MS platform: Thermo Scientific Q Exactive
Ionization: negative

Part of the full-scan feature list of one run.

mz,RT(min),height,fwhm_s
272.007,3.99,3.6e4,32
245.043,4.00,1.5e5,51
310.997,4.00,5.0e4,34
262.070,4.04,8.9e4,31
168.013,4.07,5.8e4,29
123.964,4.11,2.4e5,4
114.936,4.13,1.7e5,6
208.025,4.15,3.9e4,40
141.071,4.16,2.0e5,7
124.052,4.16,1.9e5,7
140.963,4.19,2.7e5,19
211.000,4.19,1.5e5,37
187.107,4.19,3.4e4,154
182.920,4.25,7.9e4,19
210.016,4.26,7.8e4,20
114.936,4.28,1.7e5,7
222.016,4.29,2.4e5,38
141.071,4.29,2.1e5,4
124.052,4.29,1.6e5,3
116.112,4.29,1.3e5,3
148.906,4.29,1.9e5,16
226.013,4.29,3.8e4,27
163.015,4.30,3.4e4,41
166.015,4.31,2.2e5,39
164.984,4.32,5.7e4,94
269.964,4.32,3.5e4,19
165.038,4.33,2.0e5,66
253.031,4.33,1.0e5,27
164.042,4.33,8.6e4,46
224.031,4.33,3.8e4,15
222.096,4.35,5.1e4,14
123.964,4.36,3.3e5,6
124.052,4.36,3.2e5,2
116.032,4.36,2.6e5,7
116.112,4.36,2.5e5,2
146.025,4.36,6.9e4,105
245.139,4.36,3.5e4,48
191.108,4.36,3.5e4,77
165.030,4.37,1.1e5,11
303.145,4.37,5.7e4,23
108.022,4.37,4.1e4,18
105.961,4.38,6.0e4,107
111.947,4.38,3.9e4,25
155.071,4.39,3.1e5,14
138.020,4.39,2.9e5,178
123.057,4.39,1.2e5,76
122.061,4.39,7.1e4,17
201.049,4.39,6.0e4,9
426.198,4.39,5.0e4,17
373.187,4.39,4.7e4,9
173.009,4.39,4.4e4,13
329.161,4.39,4.3e4,15
352.213,4.39,4.0e4,17
393.213,4.39,3.8e4,15
118.030,4.39,3.7e4,178
315.181,4.39,3.4e4,27
331.140,4.39,3.2e4,12
259.119,4.40,2.9e5,28
114.936,4.40,1.8e5,20
277.129,4.40,1.8e5,18
127.040,4.40,1.6e5,103
217.108,4.40,1.2e5,13
233.103,4.40,1.2e5,21
180.030,4.40,1.0e5,42
289.129,4.40,9.6e4,11
111.045,4.40,8.4e4,18
375.202,4.40,8.1e4,8
198.954,4.40,7.1e4,12
141.056,4.40,6.7e4,57
261.134,4.40,6.7e4,9
83.049,4.40,6.5e4,18
315.145,4.40,6.4e4,9
331.176,4.40,6.4e4,13
275.114,4.40,5.9e4,23
153.092,4.40,5.2e4,17
87.020,4.40,5.1e4,9
419.229,4.40,5.0e4,7
133.992,4.40,4.5e4,15
259.155,4.40,4.4e4,9
271.119,4.40,4.4e4,14
212.060,4.40,4.3e4,13
196.011,4.40,4.3e4,17
154.051,4.40,4.1e4,24
142.998,4.40,4.0e4,20
380.156,4.40,4.0e4,13
321.192,4.40,4.0e4,6
345.155,4.40,3.8e4,10
140.987,4.40,3.7e4,21
377.218,4.40,3.5e4,6
235.119,4.40,3.3e4,23
187.072,4.40,3.2e4,7
229.144,4.40,3.1e4,9
198.075,4.41,3.2e5,25
190.036,4.41,2.5e5,8
124.991,4.41,1.7e5,22
231.087,4.41,1.5e5,19
293.176,4.41,1.5e5,165
317.161,4.41,1.2e5,11
291.145,4.41,1.2e5,13
459.327,4.41,1.1e5,12
215.051,4.41,1.1e5,12
281.108,4.41,9.5e4,12
95.050,4.41,8.7e4,9
301.166,4.41,8.5e4,9
137.991,4.41,8.4e4,15
219.087,4.41,8.1e4,14
137.061,4.41,6.9e4,11
213.015,4.41,6.9e4,24
191.093,4.41,6.8e4,15
148.041,4.41,6.4e4,42
105.955,4.41,6.4e4,41
321.155,4.41,6.3e4,8
108.046,4.41,6.0e4,43
307.140,4.41,5.9e4,8
391.198,4.41,5.6e4,10
421.244,4.41,5.4e4,9
257.103,4.41,4.8e4,13
236.096,4.41,4.7e4,14
83.050,4.41,4.5e4,17
437.239,4.41,4.3e4,8
177.092,4.41,4.3e4,160
121.072,4.41,4.3e4,89
195.077,4.41,4.3e4,26
196.025,4.41,4.3e4,21
109.030,4.41,4.3e4,11
368.156,4.41,4.0e4,15
263.068,4.41,3.8e4,23
433.244,4.41,3.8e4,11
170.082,4.41,3.8e4,30
120.976,4.41,3.7e4,16
219.124,4.41,3.6e4,16
178.089,4.41,3.6e4,8
185.093,4.41,3.5e4,11
193.025,4.41,3.4e4,39
343.176,4.41,3.4e4,7
269.139,4.41,3.3e4,5
363.166,4.41,3.1e4,4
359.208,4.41,3.1e4,5
151.076,4.41,3.1e4,26
417.213,4.41,3.1e4,7
114.056,4.42,3.1e5,21
138.988,4.42,3.1e5,31
113.061,4.42,2.9e5,11
97.066,4.42,2.1e5,14
265.075,4.42,1.5e5,12
273.134,4.42,1.1e5,12
184.098,4.42,1.0e5,9
363.203,4.42,9.5e4,8
241.108,4.42,9.2e4,10
191.020,4.42,8.3e4,23
299.150,4.42,8.2e4,8
347.171,4.42,7.2e4,11
361.187,4.42,6.8e4,10
180.033,4.42,6.3e4,12
405.213,4.42,5.7e4,8
257.140,4.42,5.4e4,17
287.150,4.42,5.3e4,9
403.234,4.42,4.8e4,10
212.031,4.42,4.2e4,12
183.037,4.42,4.2e4,13
156.067,4.42,4.1e4,42
387.203,4.42,4.1e4,9
139.051,4.42,4.1e4,15
389.218,4.42,4.0e4,8
303.181,4.42,4.0e4,7
225.113,4.42,4.0e4,14
234.150,4.42,3.9e4,8
225.052,4.42,3.6e4,38
327.181,4.42,3.6e4,12
477.270,4.42,3.3e4,6
401.218,4.42,3.2e4,6
221.155,4.42,3.2e4,15
125.036,4.42,3.1e4,39
253.145,4.42,3.1e4,4
176.984,4.42,3.1e4,50
124.984,4.43,2.4e5,15
135.971,4.43,2.2e5,34
185.082,4.43,2.1e5,147
159.887,4.43,1.6e5,14
102.020,4.43,1.4e5,11
243.124,4.43,1.0e5,49
333.156,4.43,8.9e4,11
150.921,4.43,8.6e4,7
147.066,4.43,7.6e4,18
136.017,4.43,7.2e4,185
275.150,4.43,7.1e4,14
136.040,4.43,6.8e4,57
229.108,4.43,6.0e4,13
167.071,4.43,5.7e4,87
139.077,4.43,5.5e4,11
125.061,4.43,5.4e4,26
379.197,4.43,5.4e4,10
161.885,4.43,5.3e4,11
319.176,4.43,5.2e4,9
85.004,4.43,5.0e4,26
357.192,4.43,4.6e4,10
119.934,4.43,4.5e4,15
345.192,4.43,4.4e4,11
130.059,4.43,4.3e4,73
153.982,4.43,4.0e4,14
